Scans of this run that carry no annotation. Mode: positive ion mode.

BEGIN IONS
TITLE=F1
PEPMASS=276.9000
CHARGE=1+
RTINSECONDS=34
87.0441 100
253.8807 27
197.8911 25
216.1242 11
276.8989 9
180.8875 8
215.9006 7
88.0475 7
207.8806 6
149.8426 6
57.0343 5
58.0279 5
55.9345 4
END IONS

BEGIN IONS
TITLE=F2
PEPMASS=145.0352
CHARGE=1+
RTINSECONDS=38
122.0191 100
121.9661 16
84.9596 15
72.0810 14
97.0075 7
104.0085 6
126.9552 5
112.1122 4
145.0357 2
78.9972 2
END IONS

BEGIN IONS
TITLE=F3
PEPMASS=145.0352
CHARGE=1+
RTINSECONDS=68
122.0192 100
121.9661 15
84.9598 12
126.9553 6
97.0076 6
104.0087 6
118.9673 5
72.0812 2
END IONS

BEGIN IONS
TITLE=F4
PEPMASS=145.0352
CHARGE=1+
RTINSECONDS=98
122.0191 100
84.9597 15
121.9658 12
97.0077 7
104.0088 3
118.9674 2
72.0812 2
126.9554 2
145.0354 2
END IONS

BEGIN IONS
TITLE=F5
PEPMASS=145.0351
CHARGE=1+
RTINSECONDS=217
122.0192 100
121.9662 12
84.9597 11
97.0076 6
104.0087 4
145.0350 2
END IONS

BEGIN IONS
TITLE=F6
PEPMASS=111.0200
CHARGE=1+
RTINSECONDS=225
88.0042 100
97.0095 35
89.0019 27
70.9581 15
70.9421 13
87.0040 11
98.0071 8
88.9685 5
78.9992 5
69.9342 4
88.9524 3
77.9989 3
END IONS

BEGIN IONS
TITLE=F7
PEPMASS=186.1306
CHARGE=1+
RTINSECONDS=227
163.1149 100
88.0219 39
84.9597 29
79.0211 28
55.9348 27
145.1047 26
75.0263 26
61.0109 25
83.0857 24
181.9518 24
95.0154 23
93.0363 22
87.8956 18
END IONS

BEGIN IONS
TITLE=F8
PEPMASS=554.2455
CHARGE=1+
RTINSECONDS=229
554.2455 100
536.2339 28
518.2256 20
537.2350 4
148.0042 4
379.1029 3
374.0219 3
146.1020 3
56.9718 3
END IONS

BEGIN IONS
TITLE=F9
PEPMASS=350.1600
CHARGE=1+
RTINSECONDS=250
350.1581 100
290.1359 14
123.9756 3
51.0555 3
END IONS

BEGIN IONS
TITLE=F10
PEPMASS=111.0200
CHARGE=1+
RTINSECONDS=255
88.0043 100
97.0095 36
89.0020 24
70.9582 12
98.0072 9
70.9421 6
87.0041 5
69.9343 4
78.9991 3
88.9685 3
88.9524 2
END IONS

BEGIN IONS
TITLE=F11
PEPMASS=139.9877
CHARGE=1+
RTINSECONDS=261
116.9719 100
57.9353 17
98.9613 9
56.9653 6
139.9885 4
74.0967 4
67.9352 3
END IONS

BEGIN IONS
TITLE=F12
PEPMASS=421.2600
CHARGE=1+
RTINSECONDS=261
421.2571 100
403.2437 31
171.1174 5
126.0222 4
135.1509 4
183.1179 3
339.7605 3
295.2076 3
58.9968 3
END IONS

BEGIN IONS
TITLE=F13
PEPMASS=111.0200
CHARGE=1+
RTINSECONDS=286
88.0043 100
97.0095 34
89.0020 24
87.0041 14
70.9581 8
98.0072 8
70.9421 7
78.9990 5
88.9524 3
77.9989 3
88.9685 3
69.9342 3
END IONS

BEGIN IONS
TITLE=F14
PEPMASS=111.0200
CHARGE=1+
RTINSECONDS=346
88.0042 100
97.0095 34
89.0019 23
87.0041 14
98.0072 8
70.9581 5
78.9990 4
70.9421 4
77.9989 3
END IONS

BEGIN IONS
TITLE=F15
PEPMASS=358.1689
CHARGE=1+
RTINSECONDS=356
335.1528 100
353.1631 17
317.1429 11
336.1566 10
117.9593 4
358.1667 3
295.0641 2
354.1668 2
END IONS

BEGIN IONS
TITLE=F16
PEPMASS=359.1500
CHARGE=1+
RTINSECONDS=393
341.1790 100
359.1508 50
185.0108 41
189.0055 36
203.0210 29
174.9899 27
317.2086 18
131.0001 17
140.9842 16
182.9950 13
177.0210 12
143.0000 11
209.0100 7
215.0204 7
201.0052 6
199.0262 6
263.0581 6
169.0150 5
197.0093 5
207.0311 5
128.9850 5
219.0689 5
56.9651 5
223.0261 5
170.9946 5
191.0370 5
221.0104 4
247.0635 4
END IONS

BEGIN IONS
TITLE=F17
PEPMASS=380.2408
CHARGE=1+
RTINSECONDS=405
380.2410 100
268.1153 10
END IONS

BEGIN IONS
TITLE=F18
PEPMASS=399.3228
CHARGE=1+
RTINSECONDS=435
199.0720 100
311.2925 92
177.9420 71
337.3250 65
56.9168 59
257.3090 59
54.0312 45
END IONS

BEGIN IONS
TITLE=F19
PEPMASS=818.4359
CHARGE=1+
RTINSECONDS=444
325.2114 100
88.9975 20
62.9822 20
162.9071 13
428.1591 8
326.2143 7
818.4395 4
323.1956 3
472.3880 2
541.8711 2
151.9548 2
66.9283 2
116.9920 2
END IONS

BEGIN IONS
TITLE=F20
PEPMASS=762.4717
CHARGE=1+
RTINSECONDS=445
184.0733 100
335.1665 68
334.1590 17
185.0770 14
86.0964 13
337.2726 7
336.1700 6
333.1500 5
124.9996 5
378.1828 4
55.9349 2
END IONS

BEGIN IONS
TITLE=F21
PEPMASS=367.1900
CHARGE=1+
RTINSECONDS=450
303.1460 100
174.9900 57
189.0057 55
173.0107 54
321.1566 53
116.9719 36
158.9952 32
177.0057 31
285.1349 23
145.0157 23
116.9845 22
181.0519 19
131.0002 18
170.9950 18
187.0261 17
185.0106 16
203.0210 12
339.1670 12
326.1625 11
199.0264 11
191.0208 11
157.0154 11
143.0001 10
140.0005 9
156.9797 7
304.1486 7
167.0369 7
155.0365 7
END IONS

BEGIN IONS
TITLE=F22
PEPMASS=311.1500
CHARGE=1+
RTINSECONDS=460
189.0055 100
174.9899 50
185.0106 45
203.0208 37
131.0002 29
170.9949 25
199.0264 21
143.0004 19
181.0524 14
157.0155 11
167.0367 11
309.1369 11
195.0675 9
153.0207 9
293.2253 8
213.0421 8
140.9847 8
209.0831 7
217.0371 7
145.0157 6
171.0313 6
116.9844 5
269.1042 5
185.0468 5
191.0008 5
169.0155 4
225.0413 4
183.0314 4
END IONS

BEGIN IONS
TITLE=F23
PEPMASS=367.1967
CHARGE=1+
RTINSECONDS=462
367.1941 100
56.9653 13
209.0480 4
71.9520 2
105.0005 1
237.0792 1
306.1504 1
249.0791 1
142.8641 1
179.0381 1
116.9860 1
51.0230 1
END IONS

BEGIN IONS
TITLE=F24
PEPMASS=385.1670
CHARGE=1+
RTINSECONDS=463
189.0058 100
385.1675 87
174.9902 40
140.9843 36
170.9951 32
185.0108 29
211.0265 24
203.0211 21
169.0154 20
143.0002 20
190.9985 19
166.9998 19
209.0109 18
177.0204 18
197.0105 18
223.0256 17
237.0422 17
186.9900 17
157.0160 15
131.0002 14
191.0363 13
215.0210 13
183.0313 13
231.0678 12
225.0423 11
251.0575 11
235.0270 11
154.9998 11
END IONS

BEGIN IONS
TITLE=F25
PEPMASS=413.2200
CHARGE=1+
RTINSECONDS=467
259.0464 100
245.0318 70
413.2201 62
231.0160 56
185.0816 30
166.9854 21
130.9999 18
186.9903 18
167.0361 17
337.1682 13
76.0947 12
118.1221 12
69.0707 11
END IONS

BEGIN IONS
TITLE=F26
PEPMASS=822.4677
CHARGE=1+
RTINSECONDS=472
327.2268 100
88.9974 27
430.1757 14
328.2296 9
162.9072 9
62.9821 8
444.1530 6
822.4662 5
END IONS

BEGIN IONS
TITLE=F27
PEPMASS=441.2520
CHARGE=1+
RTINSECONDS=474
339.2210 100
321.2102 91
395.2456 15
322.2124 9
340.2232 9
392.6930 3
149.0128 2
88.9054 2
END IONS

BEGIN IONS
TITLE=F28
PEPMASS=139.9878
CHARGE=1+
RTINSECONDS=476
116.9718 100
57.9352 17
98.9612 10
74.0966 8
139.9878 5
END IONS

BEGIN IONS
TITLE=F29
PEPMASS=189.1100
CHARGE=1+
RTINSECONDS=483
189.1139 100
148.0868 19
172.0867 10
119.0857 8
149.0235 8
107.0601 7
148.0760 6
108.0562 6
115.9808 5
70.0104 5
END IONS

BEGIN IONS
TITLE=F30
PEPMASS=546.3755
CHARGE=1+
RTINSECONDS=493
546.3760 100
434.2568 14
59.0496 9
316.8041 5
343.2086 5
193.8826 4
141.0270 4
212.1416 4
END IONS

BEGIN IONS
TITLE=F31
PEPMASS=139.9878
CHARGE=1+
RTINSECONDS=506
116.9718 100
57.9352 18
98.9612 10
74.0966 10
139.9878 6
END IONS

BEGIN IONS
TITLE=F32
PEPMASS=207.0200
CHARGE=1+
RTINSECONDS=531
115.9640 100
133.9746 23
184.0013 12
165.9909 8
156.9904 5
116.9726 4
165.1134 3
148.0871 3
113.9638 3
END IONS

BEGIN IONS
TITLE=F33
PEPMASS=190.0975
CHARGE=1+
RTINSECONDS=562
190.0951 100
148.0875 27
149.0235 15
172.0873 10
149.0815 9
108.0557 9
107.0604 9
134.0387 8
END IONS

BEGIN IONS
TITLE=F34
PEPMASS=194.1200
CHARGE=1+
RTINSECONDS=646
194.1169 100
135.0439 61
58.0656 13
89.0913 7
51.0091 6
67.9886 6
55.0535 5
END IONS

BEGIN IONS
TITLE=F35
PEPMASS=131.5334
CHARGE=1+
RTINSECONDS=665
88.0043 100
97.0096 29
89.0021 22
115.9641 15
98.0074 10
121.9662 10
62.9294 9
END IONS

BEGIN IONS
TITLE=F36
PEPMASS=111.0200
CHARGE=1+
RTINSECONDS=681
88.0043 100
97.0095 34
89.0020 23
70.0654 10
98.0072 10
69.0449 4
END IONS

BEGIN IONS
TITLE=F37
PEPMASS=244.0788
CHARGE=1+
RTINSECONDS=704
244.0790 100
186.1030 8
136.0204 8
226.0677 7
174.9634 7
233.8999 7
234.9006 6
223.0192 6
145.0773 6
125.9028 6
58.0187 5
END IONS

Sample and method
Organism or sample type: Mus musculus
MS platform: Q Exactive
Study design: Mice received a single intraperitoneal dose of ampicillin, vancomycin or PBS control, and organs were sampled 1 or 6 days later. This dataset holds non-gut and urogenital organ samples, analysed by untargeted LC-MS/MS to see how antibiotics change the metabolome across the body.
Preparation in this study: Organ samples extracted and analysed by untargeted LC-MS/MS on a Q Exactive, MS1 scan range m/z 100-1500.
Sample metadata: material: lung; sex: female
Study: ABX 3D Mouse Plates 22-28
